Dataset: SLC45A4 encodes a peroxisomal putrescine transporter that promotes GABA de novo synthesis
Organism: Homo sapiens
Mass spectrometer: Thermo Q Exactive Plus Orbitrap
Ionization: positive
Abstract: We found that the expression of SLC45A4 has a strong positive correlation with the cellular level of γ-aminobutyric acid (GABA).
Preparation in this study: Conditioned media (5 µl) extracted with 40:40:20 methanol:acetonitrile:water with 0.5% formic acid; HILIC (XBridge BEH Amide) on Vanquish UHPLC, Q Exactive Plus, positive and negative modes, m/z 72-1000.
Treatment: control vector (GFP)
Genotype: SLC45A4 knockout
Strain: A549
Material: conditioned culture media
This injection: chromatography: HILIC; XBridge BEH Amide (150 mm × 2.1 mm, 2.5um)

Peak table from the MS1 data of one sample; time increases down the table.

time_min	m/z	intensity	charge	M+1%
15.66	259.115	4.2e4	-	-
15.66	180.978	4.0e4	-	-
15.66	399.249	3.9e4	-	-
15.66	94.066	3.7e4	-	-
15.67	152.071	1.0e5	-	-
15.67	139.135	5.3e4	-	-
15.67	111.017	5.2e4	-	-
15.67	163.097	4.2e4	-	-
15.68	257.179	9.7e4	-	-
15.68	255.120	5.1e4	-	-
15.68	157.083	4.3e4	-	-
15.68	328.197	1.9e5	-	-
15.68	372.223	1.5e5	-	-
15.68	90.092	1.4e5	-	-
15.68	253.128	1.4e5	-	-
15.68	165.076	1.3e5	-	-
15.68	298.186	1.0e5	-	-
15.68	685.282	9.2e4	-	-
15.68	430.265	7.0e4	-	-
15.68	147.113	6.6e4	-	-
15.68	451.288	5.1e4	-	-
15.68	168.066	5.0e4	-	-
15.68	205.107	4.8e4	-	-
15.68	433.284	4.2e4	-	-
15.68	224.018	4.2e4	-	-
15.68	264.253	4.1e4	-	-
15.68	224.121	3.9e4	-	-
15.69	121.040	8.1e4	-	-
15.69	103.039	7.0e4	-	-
15.69	191.103	4.4e4	-	-
15.69	437.792	3.9e4	-	-
15.69	150.113	4.3e4	-	-
15.69	179.128	3.9e4	-	-
15.70	235.118	1.7e5	-	-
15.70	113.108	1.3e5	-	-
15.70	123.085	7.9e4	-	-
15.70	267.144	6.9e4	-	-
15.70	112.040	6.0e4	-	-
15.70	190.108	4.8e4	-	-
15.70	206.102	4.5e4	-	-
